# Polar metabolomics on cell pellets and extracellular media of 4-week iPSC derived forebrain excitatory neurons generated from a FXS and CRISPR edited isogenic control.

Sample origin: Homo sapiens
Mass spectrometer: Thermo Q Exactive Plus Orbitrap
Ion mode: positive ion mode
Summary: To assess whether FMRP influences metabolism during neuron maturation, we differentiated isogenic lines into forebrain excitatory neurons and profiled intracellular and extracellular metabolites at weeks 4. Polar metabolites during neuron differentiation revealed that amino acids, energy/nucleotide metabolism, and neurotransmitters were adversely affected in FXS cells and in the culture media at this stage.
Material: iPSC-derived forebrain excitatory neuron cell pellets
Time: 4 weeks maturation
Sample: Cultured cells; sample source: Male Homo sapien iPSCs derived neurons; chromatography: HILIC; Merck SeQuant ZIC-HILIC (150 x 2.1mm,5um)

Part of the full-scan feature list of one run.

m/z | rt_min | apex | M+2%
242.907 | 13.30 | 1.1e5 | -
284.889 | 13.30 | 6.4e4 | -
127.123 | 13.30 | 4.5e4 | -
183.113 | 13.30 | 4.3e4 | -
185.129 | 13.30 | 4.2e4 | -
198.149 | 13.30 | 3.8e4 | -
398.265 | 13.30 | 3.8e4 | -
115.051 | 13.33 | 5.6e4 | -
105.034 | 13.33 | 5.6e4 | -
300.984 | 13.33 | 5.5e4 | -
168.113 | 13.33 | 5.3e4 | -
145.934 | 13.33 | 4.9e4 | -
178.059 | 13.33 | 4.8e4 | -
136.112 | 13.33 | 4.3e4 | -
279.102 | 13.35 | 5.9e4 | -
252.163 | 13.38 | 7.8e4 | -
115.076 | 13.38 | 4.2e4 | -
104.071 | 13.40 | 5.5e5 | -
106.053 | 13.40 | 5.4e4 | -
88.079 | 13.40 | 4.2e4 | -
192.138 | 13.40 | 4.2e4 | -
160.116 | 13.40 | 4.0e4 | -
508.003 | 13.40 | 3.8e4 | -
389.346 | 13.42 | 5.3e4 | -
340.884 | 13.45 | 7.3e4 | -
215.158 | 13.45 | 4.8e4 | -
147.169 | 13.45 | 4.0e4 | -
118.087 | 13.47 | 9.1e5 | -
142.948 | 13.47 | 6.0e5 | -
180.904 | 13.47 | 1.1e5 | -
239.932 | 13.47 | 7.0e4 | -
281.939 | 13.47 | 4.6e4 | -
301.932 | 13.47 | 4.5e4 | -
159.100 | 13.50 | 4.4e4 | -
174.149 | 13.50 | 3.7e4 | -
94.046 | 13.54 | 6.3e4 | -
132.102 | 13.57 | 1.1e6 | -
201.973 | 13.57 | 1.8e5 | -
202.918 | 13.57 | 4.1e4 | -
211.108 | 13.57 | 3.8e4 | -
